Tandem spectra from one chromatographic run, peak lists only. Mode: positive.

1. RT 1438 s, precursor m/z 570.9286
308.110 5
316.861 20
317.997 17
318.849 100
406.190 6
411.303 3
554.761 5
555.274 3

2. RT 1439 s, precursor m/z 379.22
127.138 56
238.832 25
279.120 51
282.141 26
306.969 25
320.154 29
334.075 32
346.212 48
356.331 60
361.120 100

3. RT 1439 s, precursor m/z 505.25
194.943 100
318.927 29
413.355 9
433.062 7
445.236 19
459.346 11
460.436 8
486.665 11
487.424 31
488.214 9

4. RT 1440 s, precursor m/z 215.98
130.038 7
142.167 6
144.902 13
169.959 9
173.077 7
174.856 100
188.221 10
195.181 15
197.080 11
197.932 61

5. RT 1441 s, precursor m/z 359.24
247.213 12
251.258 8
278.205 10
288.161 7
301.280 6
315.207 15
316.296 6
317.748 100
341.184 77
342.153 9

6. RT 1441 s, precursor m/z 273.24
135.132 13
149.051 10
160.860 11
171.117 13
174.948 9
217.093 6
227.243 5
227.909 100
229.178 12
255.044 85

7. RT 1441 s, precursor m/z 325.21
264.990 4
268.171 31
269.103 100
296.984 3
307.159 13
325.208 16

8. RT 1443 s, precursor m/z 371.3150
128.985 34
146.987 52
176.069 6
240.768 16
258.938 100
291.027 11
315.155 8
328.003 6
353.214 39
354.266 12

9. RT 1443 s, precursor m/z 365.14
243.130 100
248.983 26
257.140 27
266.315 36
280.809 31
282.258 43
315.243 25
322.179 23
347.101 51
348.075 31

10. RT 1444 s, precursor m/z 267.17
82.982 3
156.992 3
161.106 8
185.072 100
211.060 22
225.056 5
239.020 5
249.157 21

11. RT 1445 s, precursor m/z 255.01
87.883 100
99.859 11
123.034 7
130.098 19
172.067 7
172.953 7
178.064 7
214.093 13
234.151 7
237.064 40

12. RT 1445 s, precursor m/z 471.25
217.942 100
386.286 12
411.123 14
425.121 27
429.412 9
429.996 79
447.672 36
452.514 18
453.212 16
454.478 11

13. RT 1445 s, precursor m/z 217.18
80.941 60
127.111 43
135.059 25
146.963 22
157.018 46
174.927 26
175.841 100
185.232 53
199.021 59
200.037 20

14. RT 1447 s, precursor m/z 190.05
70.038 4
110.002 5
116.031 7
129.068 6
132.946 6
144.842 27
147.950 8
148.938 100
173.048 15
178.102 16

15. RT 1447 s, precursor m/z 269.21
107.032 100
155.012 29
181.140 11
187.069 17
205.176 19
211.221 12
215.208 16
219.276 16
233.152 46
251.046 88

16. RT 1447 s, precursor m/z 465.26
279.002 15
297.999 15
311.158 33
405.221 24
418.996 49
428.490 13
429.141 22
446.417 50
447.302 100
448.023 41

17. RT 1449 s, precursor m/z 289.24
203.187 15
213.144 14
217.056 13
220.984 13
229.266 23
233.998 21
245.250 12
253.196 27
269.047 13
271.171 100

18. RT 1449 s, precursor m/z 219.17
119.088 5
120.927 7
135.103 30
145.083 8
160.958 8
163.010 100
176.979 14
177.954 11
201.067 6
203.087 85

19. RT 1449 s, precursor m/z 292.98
121.114 8
159.136 9
219.155 100
220.198 20
233.210 12
237.101 17
243.136 17
251.899 11
274.035 16
275.126 32

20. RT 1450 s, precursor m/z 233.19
150.906 6
177.042 6
190.979 10
215.235 5
217.136 100
233.190 66

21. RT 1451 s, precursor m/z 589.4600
386.918 17
411.266 29
449.380 26
477.117 22
508.343 100
533.248 62
545.268 64
554.046 97
560.333 50
571.432 87

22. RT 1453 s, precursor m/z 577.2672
241.214 39
243.290 18
259.285 36
351.144 100
448.266 15
469.942 12
496.319 31
541.376 28
558.790 54
559.369 74

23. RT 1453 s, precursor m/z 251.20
133.064 6
137.029 26
138.952 22
171.211 7
185.050 100
192.996 18
195.229 19
215.088 6
233.221 44
235.984 6

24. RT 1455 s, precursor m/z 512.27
384.974 34
387.080 23
406.342 29
439.950 34
443.951 47
467.164 43
477.796 36
480.494 39
493.287 21
494.439 100

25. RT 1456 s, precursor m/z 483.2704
248.021 7
311.333 100
373.228 9
400.406 10
405.074 12
424.773 9
427.177 8
441.170 11
447.318 54
465.248 49

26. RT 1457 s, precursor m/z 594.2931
259.087 6
276.033 6
351.321 19
511.597 9
512.596 13
535.297 6
537.231 6
559.367 100
575.727 7
576.999 24

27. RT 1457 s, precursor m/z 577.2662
241.254 16
242.208 5
259.037 15
260.193 13
333.318 6
351.239 14
352.265 34
524.329 5
559.343 100
560.284 72

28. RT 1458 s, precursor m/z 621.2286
198.958 19
270.988 82
288.740 75
345.119 100
422.851 30
577.185 24
583.164 20
602.454 47
603.282 68
621.230 47

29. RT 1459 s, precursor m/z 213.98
88.067 14
118.987 12
157.874 13
170.112 23
171.187 84
172.140 12
172.982 100
185.116 11
195.188 20
196.062 13

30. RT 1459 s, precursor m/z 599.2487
373.153 25
374.257 32
401.328 4
456.472 4
502.331 8
562.260 9
564.488 4
581.222 27
582.120 100
582.949 4

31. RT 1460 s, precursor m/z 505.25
177.124 6
194.855 100
269.099 3
318.984 25
339.248 4
351.420 3
413.167 7
431.386 5
473.281 3
487.320 26

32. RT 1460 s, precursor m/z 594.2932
260.074 18
351.376 32
512.481 23
513.457 24
517.129 20
534.879 17
535.407 33
559.311 19
560.179 100
578.029 32

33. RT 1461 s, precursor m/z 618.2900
192.981 15
213.249 14
327.324 18
331.984 11
451.422 32
533.303 26
541.318 26
550.099 18
582.212 10
600.319 100

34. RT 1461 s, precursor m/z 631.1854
331.051 14
333.348 27
355.003 18
373.216 19
404.926 14
584.996 13
588.640 11
595.268 18
612.440 16
613.128 100

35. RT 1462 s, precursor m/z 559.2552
163.052 47
199.244 49
259.246 75
333.304 51
425.394 81
433.701 100
453.232 74
501.340 42
522.722 53
541.458 95

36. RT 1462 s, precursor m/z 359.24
247.119 7
251.213 35
276.182 23
278.216 16
287.343 16
299.147 11
317.903 100
318.782 9
341.048 97
356.807 9

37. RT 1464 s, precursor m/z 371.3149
110.984 12
129.033 26
146.955 66
220.176 33
240.804 47
259.039 100
290.081 10
329.924 11
352.930 14
354.413 12

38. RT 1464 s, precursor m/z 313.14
90.935 10
148.983 49
193.131 3
204.813 100
225.262 4
238.891 8
266.229 3
266.981 4
281.260 6
295.068 12

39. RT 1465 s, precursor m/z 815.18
420.250 6
483.722 57
493.035 39
552.243 100
570.255 38
757.910 27
770.074 31
782.518 78
796.142 40

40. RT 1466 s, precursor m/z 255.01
87.911 100
143.177 8
173.162 9
199.087 15
209.205 9
213.147 18
213.848 11
234.049 22
237.007 45
240.155 10

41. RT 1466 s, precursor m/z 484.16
200.974 8
284.207 8
306.089 100
307.114 21
308.153 13
313.047 7
333.071 10
449.256 8
465.274 8
467.229 7

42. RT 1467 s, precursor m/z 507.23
197.033 44
217.241 52
319.126 23
377.390 25
447.375 59
449.340 24
462.068 65
470.767 71
488.907 100
489.586 34

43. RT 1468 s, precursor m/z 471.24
217.800 96
305.241 9
385.247 10
388.264 19
391.479 13
430.033 100
447.953 12
453.119 14
454.197 10
461.685 18

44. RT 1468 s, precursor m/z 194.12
57.998 23
135.055 100
137.897 6
149.132 7
152.853 77
159.018 11
165.999 53
176.119 20
177.051 10
179.131 9

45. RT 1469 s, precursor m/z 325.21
213.124 3
268.132 20
269.119 100
307.167 6

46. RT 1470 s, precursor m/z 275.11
104.886 23
169.030 31
196.882 26
216.957 41
219.082 18
229.117 100
247.107 19
257.195 39
260.184 25
261.064 15

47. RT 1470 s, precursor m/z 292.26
191.165 4
219.170 100
263.207 5
274.113 7

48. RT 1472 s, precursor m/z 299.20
144.894 5
164.982 7
211.162 4
253.095 100
257.220 4
271.032 3
278.106 3
281.059 42
299.196 9

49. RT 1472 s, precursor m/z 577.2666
175.101 10
241.262 8
258.936 7
260.302 7
351.234 22
352.302 35
451.118 10
496.402 20
560.238 73
561.300 100

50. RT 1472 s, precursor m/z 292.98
191.082 12
205.110 10
219.222 100
220.217 9
224.214 9
251.126 10
261.023 13
265.314 10
274.079 9
275.302 20

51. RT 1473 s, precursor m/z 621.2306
270.991 100
341.290 15
345.051 13
346.264 16
447.232 11
540.289 22
564.227 11
603.331 14
603.837 17
604.540 29

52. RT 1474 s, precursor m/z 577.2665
241.142 19
259.201 14
333.297 5
351.203 48
559.253 100

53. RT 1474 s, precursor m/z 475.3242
311.101 13
383.248 14
394.303 32
414.181 16
415.152 14
432.135 37
433.360 23
439.257 13
457.445 100
458.369 27

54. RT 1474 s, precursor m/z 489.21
155.183 13
225.186 100
225.865 27
336.046 11
395.074 60
406.303 10
412.148 14
442.331 12
448.285 16
471.058 39

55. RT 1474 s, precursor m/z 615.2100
315.285 96
357.133 20
388.080 9
389.179 24
469.337 8
487.179 7
554.273 15
555.198 67
579.237 11
597.068 100

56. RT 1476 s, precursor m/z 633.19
333.299 18
375.092 15
389.276 9
407.169 19
453.155 8
517.050 11
519.069 10
535.282 14
559.185 8
615.043 100

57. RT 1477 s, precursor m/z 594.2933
241.099 12
259.112 18
333.307 10
351.210 22
559.187 100
559.690 3
577.209 43

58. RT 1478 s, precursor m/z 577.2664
241.142 15
242.236 7
259.159 13
260.245 8
333.185 5
351.235 43
352.217 21
559.268 100
560.206 72

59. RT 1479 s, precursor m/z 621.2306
198.860 15
241.125 16
270.937 100
321.331 10
345.054 41
525.188 11
543.387 7
561.408 5
565.352 7
603.290 17

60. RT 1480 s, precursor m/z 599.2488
373.242 27
374.211 65
502.387 7
581.177 32
582.241 100

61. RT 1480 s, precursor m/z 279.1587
148.927 22
149.976 20
202.139 5
204.940 40
205.932 100
262.171 6
265.239 3

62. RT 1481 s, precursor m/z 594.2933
259.158 5
260.288 5
315.214 4
351.368 10
352.315 24
559.122 5
560.209 100
576.320 6
577.060 12
578.100 29

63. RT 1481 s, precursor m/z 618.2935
248.750 15
259.269 7
392.317 34
430.844 12
547.317 11
559.577 9
571.240 7
577.046 23
581.444 10
600.223 100

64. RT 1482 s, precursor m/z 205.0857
135.038 3
147.007 4
148.880 100
164.014 12
186.976 4
187.850 4

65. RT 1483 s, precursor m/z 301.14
165.978 58
173.205 31
195.156 19
203.076 18
227.166 22
241.202 20
245.082 38
255.114 72
282.265 17
283.141 100

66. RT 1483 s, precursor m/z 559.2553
189.229 29
241.120 100
255.312 36
259.211 38
273.219 28
285.250 34
333.211 40
424.833 93
437.128 31
549.739 39

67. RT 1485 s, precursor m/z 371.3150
110.945 8
129.016 45
146.858 49
154.107 6
240.774 12
258.868 100
265.135 7
283.916 6
289.087 9
353.106 17

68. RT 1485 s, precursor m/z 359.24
246.206 14
247.275 22
251.169 21
303.164 15
313.107 24
317.833 100
331.804 15
341.327 88
342.069 12
350.757 12

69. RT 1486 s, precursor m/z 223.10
149.057 4
177.008 100
179.893 4
195.150 4
202.119 4
205.136 7
207.003 7
208.056 13

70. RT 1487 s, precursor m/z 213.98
93.879 10
119.004 7
169.946 27
171.157 100
173.026 67
185.170 8
194.989 19
196.020 33
196.806 9
198.198 8

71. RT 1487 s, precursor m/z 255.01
87.861 100
191.105 8
195.055 9
198.203 10
209.184 20
212.128 9
213.035 9
213.852 9
237.058 46
245.777 8

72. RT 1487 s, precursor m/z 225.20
81.007 10
99.968 100
143.119 11
165.863 11
182.874 14
183.959 60
197.211 14
205.027 14
207.025 53
210.200 17

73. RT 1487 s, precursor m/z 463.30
199.064 94
215.115 83
296.152 46
337.269 100
338.198 52
345.216 47
377.195 67
378.250 92
427.225 67
432.262 74

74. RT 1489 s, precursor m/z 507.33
259.145 22
381.214 99
421.223 100
422.247 20
436.447 30
449.188 35
462.898 18
472.704 21
489.309 23
490.246 29

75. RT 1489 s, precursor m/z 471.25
217.890 100
297.315 9
384.103 19
429.468 42
430.102 88
439.479 11
447.981 24
452.444 22
453.091 16
454.385 18

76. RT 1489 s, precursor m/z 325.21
268.106 23
269.170 100
307.238 5

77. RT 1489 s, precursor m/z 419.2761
154.871 5
171.129 7
199.199 6
284.246 7
293.087 100
294.280 17
376.347 7
376.992 8
398.696 6
401.234 27

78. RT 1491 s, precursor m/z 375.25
127.045 17
213.074 77
226.885 29
249.138 100
315.278 25
317.119 15
318.970 19
329.086 35
333.956 18
357.136 55

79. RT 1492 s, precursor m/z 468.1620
306.036 14
307.112 29
308.157 7
319.091 5
356.046 100
357.206 8
386.390 6
407.177 3
408.107 4
449.341 17

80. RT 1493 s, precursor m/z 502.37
317.067 17
378.432 5
403.999 3
444.147 5
484.139 13
484.693 6
485.223 100

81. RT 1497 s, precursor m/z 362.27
169.120 4
197.215 5
250.068 100
280.076 9
303.222 10
320.954 21
343.405 4
344.217 15
345.199 7
347.924 12

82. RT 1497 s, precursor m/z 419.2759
140.904 3
155.086 5
171.009 7
293.139 100
294.107 32
295.228 5
333.130 14
402.910 5

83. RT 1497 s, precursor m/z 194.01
57.947 9
106.943 10
135.017 100
136.001 33
151.178 12
152.054 12
152.970 36
166.090 42
175.033 6
176.115 19

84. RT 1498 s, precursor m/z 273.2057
185.040 6
199.067 50
216.976 7
241.036 100
259.013 15

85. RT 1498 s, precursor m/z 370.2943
227.017 100
288.314 3
327.973 6
352.996 39

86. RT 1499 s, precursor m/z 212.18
93.905 7
118.981 6
152.030 8
170.032 100
194.046 6
194.964 11

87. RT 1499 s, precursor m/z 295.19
148.947 14
198.158 14
217.154 18
224.204 17
226.903 27
240.177 19
253.924 14
267.259 17
276.985 100
277.971 15

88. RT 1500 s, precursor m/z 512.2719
345.206 26
350.250 100
364.346 20
393.369 20
431.199 24
451.218 32
470.314 52
494.388 70
494.931 28
495.439 97

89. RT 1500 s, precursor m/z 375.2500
249.109 100
249.989 19
251.238 9
259.952 5
290.954 5
316.213 4
318.164 5
357.188 6
358.342 9
359.189 7

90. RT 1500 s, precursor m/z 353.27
200.179 19
216.973 26
227.061 100
272.012 23
277.241 16
285.339 12
295.093 56
312.049 20
332.758 15
335.183 71

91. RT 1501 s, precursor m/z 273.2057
167.916 48
196.103 3
199.114 16
200.039 29
218.122 6
229.107 3
241.027 4
242.037 100
256.165 4
260.146 13

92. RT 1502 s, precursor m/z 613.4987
388.807 10
446.413 10
465.320 9
474.005 13
571.336 13
578.325 29
583.995 13
586.430 17
595.484 100
596.284 14

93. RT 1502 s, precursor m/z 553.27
327.094 37
373.127 26
416.896 33
426.397 26
493.179 100
495.126 34
508.551 39
511.768 25
534.975 58
535.536 40

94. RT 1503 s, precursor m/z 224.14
164.964 21
167.956 7
178.113 23
182.092 21
182.851 100
195.019 5
196.043 46
209.065 39

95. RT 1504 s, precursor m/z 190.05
127.116 9
129.156 5
135.123 4
148.091 30
148.931 100
162.161 13
169.173 16
172.124 35
173.139 39
175.136 4

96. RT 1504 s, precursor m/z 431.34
136.968 4
226.858 4
295.096 6
302.029 5
373.091 4
374.385 4
385.010 3
389.123 8
397.225 3
413.144 100

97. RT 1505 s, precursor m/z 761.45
325.177 8
419.250 8
503.485 15
504.363 6
535.403 100
551.061 24
579.077 12
599.806 10
701.619 6

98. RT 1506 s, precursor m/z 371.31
128.981 61
146.849 71
227.128 26
228.142 20
231.185 12
241.052 32
258.931 100
289.174 16
353.109 30
353.963 25

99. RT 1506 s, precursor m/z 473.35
186.240 5
296.315 7
311.160 12
382.357 7
390.169 7
413.339 80
428.196 13
430.342 12
431.268 100
456.037 11

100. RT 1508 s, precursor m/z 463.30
167.979 9
199.041 13
214.990 13
285.017 11
286.255 9
337.148 100
338.128 18
377.249 14
380.298 26
445.405 17

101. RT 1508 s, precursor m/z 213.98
119.016 12
120.033 6
133.857 8
157.008 5
170.183 10
171.054 73
172.003 16
172.836 100
195.203 11
196.180 18

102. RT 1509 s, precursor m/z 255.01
166.936 7
171.093 100
172.059 10
178.060 9
195.070 22
209.040 9
212.777 21
213.959 8
236.177 9
237.192 43

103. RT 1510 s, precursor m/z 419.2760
171.006 10
199.000 3
235.928 3
293.156 100
294.110 7
319.351 3
333.213 11
345.256 5
377.442 5
401.128 21

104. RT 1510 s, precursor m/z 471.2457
217.888 78
303.125 7
384.276 6
384.920 6
412.119 6
424.913 8
429.942 100
447.315 11
447.959 8
453.528 15

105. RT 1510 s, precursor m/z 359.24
199.798 11
233.228 15
251.142 24
278.172 28
291.324 11
316.280 17
317.977 100
327.318 10
341.226 92
344.174 11

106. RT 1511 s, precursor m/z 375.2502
213.112 46
249.106 100
264.010 6
283.143 8
292.223 8
315.283 12
331.217 6
347.330 7
357.039 13
360.197 8

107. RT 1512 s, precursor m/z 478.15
168.043 4
299.169 3
300.074 17
311.129 100
395.182 5
396.330 4
404.410 4
460.486 4

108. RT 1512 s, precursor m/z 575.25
318.864 88
319.794 27
320.928 51
322.050 12
349.160 100
493.389 25
511.231 11
539.145 18
543.224 13
557.216 76

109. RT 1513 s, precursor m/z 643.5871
309.675 50
362.225 69
488.987 45
506.877 26
561.313 56
573.423 29
576.154 54
607.198 33
610.059 46
624.987 100

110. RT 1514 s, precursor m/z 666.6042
356.312 33
393.256 14
453.517 15
487.135 19
598.216 24
607.291 100
608.258 15
619.898 14
648.418 24
649.582 32

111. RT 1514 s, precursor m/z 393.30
149.134 31
150.938 41
225.207 38
237.143 35
261.078 38
281.204 72
313.166 50
350.945 53
365.107 42
375.165 100

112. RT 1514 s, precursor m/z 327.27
153.076 12
215.029 50
228.039 14
229.050 17
233.081 61
249.230 14
251.148 12
291.119 14
295.109 13
309.170 100

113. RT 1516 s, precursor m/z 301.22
123.046 5
132.922 8
173.068 53
185.214 3
255.111 100
257.227 4
283.029 58

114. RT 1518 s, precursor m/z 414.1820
301.139 86
302.218 6
354.206 18
367.399 6
368.189 6
369.126 100
372.303 9
395.227 11
396.251 29
397.155 75

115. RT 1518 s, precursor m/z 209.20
82.929 34
134.987 16
137.054 19
139.051 22
147.008 29
150.116 68
164.094 23
166.995 62
167.906 100
187.777 25

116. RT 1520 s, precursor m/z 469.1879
279.044 33
341.229 40
356.225 25
357.076 27
381.262 20
388.207 28
408.283 23
411.389 41
451.374 100
452.309 87

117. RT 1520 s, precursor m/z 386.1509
329.153 3
340.774 3
341.286 5
369.187 14
370.088 100

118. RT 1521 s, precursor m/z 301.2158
173.072 30
174.066 53
255.174 12
256.042 100
284.198 12

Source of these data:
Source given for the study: sea water
MS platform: TSQ Vantage (Thermo Scientific)
Setting: coastal bay, surface water
Method: reverse phase LC, TSQ Vantage SRM, ESI
Material: surface seawater
Title: MetaboLights MTBLS293 - GNPS Metabolites from surface seawater collected in Narragansett Bay
